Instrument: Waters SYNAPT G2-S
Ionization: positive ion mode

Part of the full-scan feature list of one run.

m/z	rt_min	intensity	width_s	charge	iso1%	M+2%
301.0741	6.02	2.4e3	196	-	-	-
681.3271	6.02	2.3e3	51	-	-	-
562.2971	6.02	2.0e3	30	-	-	-
660.7829	6.02	1.7e3	30	-	-	-
526.2740	6.02	1.5e3	43	-	-	-
516.0863	6.02	1.0e3	26	-	-	-
479.2596	6.08	3.7e3	48	-	-	-
263.1389	6.08	2.5e3	48	-	-	-
428.0348	6.08	2.4e3	76	-	-	-
572.2794	6.08	1.9e3	43	-	-	-
510.2742	6.08	1.7e3	34	-	-	-
578.2874	6.08	1.6e3	35	-	-	-
720.3607	6.08	1.5e3	18	-	-	-
730.3545	6.08	1.3e3	30	-	-	-
584.2913	6.16	6.5e3	48	-	-	-
658.3480	6.16	4.5e3	53	-	-	-
568.2954	6.16	2.2e3	37	-	-	-
512.7688	6.16	1.9e3	51	-	-	-
507.2503	6.16	1.5e3	53	-	-	-
580.2711	6.16	1.4e3	21	-	-	-
479.0915	6.23	1.0e4	12	-	-	-
520.2803	6.23	9.1e3	14	-	-	-
493.7629	6.23	8.8e3	18	2	71	-
589.2887	6.23	3.8e3	23	-	-	-
461.0811	6.23	3.3e3	26	-	-	-
839.3949	6.23	2.1e3	90	-	-	-
551.2629	6.23	1.9e3	55	-	-	-
839.1489	6.23	1.6e3	78	-	-	-
534.2568	6.23	1.6e3	46	-	-	-
698.3275	6.23	1.6e3	37	-	-	-
705.3537	6.23	1.3e3	60	-	-	-
598.2897	6.23	1.3e3	48	-	-	-
307.0796	6.31	7.3e3	60	-	-	-
601.3057	6.31	4.5e3	21	-	-	-
588.2914	6.31	2.6e3	42	-	-	-
191.9398	6.31	2.3e3	180	-	-	-
631.2878	6.31	1.6e3	34	-	-	-
511.2498	6.31	1.6e3	30	-	-	-
651.3079	6.31	1.2e3	39	-	-	-
488.2521	6.37	2.5e3	43	-	-	-
653.3319	6.37	2.2e3	81	-	-	-
303.1079	6.46	5.8e3	51	-	-	-
541.2851	6.46	2.4e3	30	-	-	-
558.2864	6.46	1.8e3	26	-	-	-
755.3540	6.46	1.6e3	56	-	-	-
663.3155	6.46	1.5e3	25	-	-	-
555.2584	6.46	1.4e3	69	-	-	-
569.2587	6.46	1.2e3	34	-	-	-
579.2704	6.46	1.2e3	16	-	-	-
581.2824	6.52	6.3e3	21	-	-	-
579.2930	6.52	3.2e3	21	-	-	-
540.2653	6.52	2.9e3	21	-	-	-
844.9075	6.52	2.7e3	48	-	-	-
704.3382	6.52	2.4e3	43	-	-	-
749.3596	6.52	2.1e3	34	-	-	-
676.3142	6.52	1.6e3	55	-	-	-
572.2918	6.52	1.6e3	34	-	-	-
214.9169	6.52	1.6e3	188	-	-	-
590.2790	6.52	1.2e3	35	-	-	-
717.3477	6.52	1.2e3	26	-	-	-
215.1251	6.58	6.1e3	30	-	-	-
423.2181	6.58	3.4e3	30	-	-	-
667.3267	6.58	2.5e3	51	-	-	-
425.2218	6.58	2.2e3	21	-	-	-
308.0848	6.58	2.0e3	64	-	-	-
647.3163	6.58	2.0e3	64	-	-	-
646.3249	6.58	1.8e3	39	-	-	-
584.2810	6.58	1.7e3	35	-	-	-
709.3220	6.58	1.3e3	34	-	-	-
190.9329	6.67	6.0e3	369	-	-	-
760.3961	6.67	3.9e3	21	-	-	-
632.3034	6.67	3.2e3	53	-	-	-
623.2925	6.67	2.5e3	26	-	-	-
759.7273	6.67	2.3e3	21	-	-	-
847.3985	6.67	1.9e3	51	-	-	-
746.3646	6.67	1.7e3	30	-	-	-
268.9097	6.67	1.6e3	168	-	-	-
737.3527	6.67	1.6e3	34	-	-	-
516.7636	6.73	3.5e3	25	-	-	-
405.2209	6.73	2.3e3	73	-	-	-
653.7775	6.73	2.2e3	30	2	98	-
580.2899	6.73	2.2e3	39	-	-	-
473.2470	6.73	2.2e3	34	-	-	-
713.3315	6.73	2.2e3	37	-	-	-
420.0388	6.73	1.8e3	21	-	-	-
844.3949	6.73	1.7e3	26	-	-	-
649.3325	6.73	1.6e3	21	-	-	-
599.2845	6.73	1.4e3	30	-	-	-
844.6574	6.73	1.4e3	35	-	-	-
361.1393	6.73	1.3e3	39	-	-	-
461.2509	6.81	8.8e3	21	-	-	-
527.7566	6.81	4.7e3	23	2	66	-
632.3122	6.81	3.6e3	48	-	-	-
788.8840	6.81	3.3e3	26	1	52	-
572.2996	6.81	3.2e3	48	-	-	-
714.3678	6.81	2.9e3	48	-	-	-
702.3191	6.81	2.5e3	34	-	-	-
660.3233	6.81	2.4e3	51	-	-	-
642.3048	6.81	2.2e3	55	-	-	-
646.2721	6.81	1.9e3	25	-	-	-
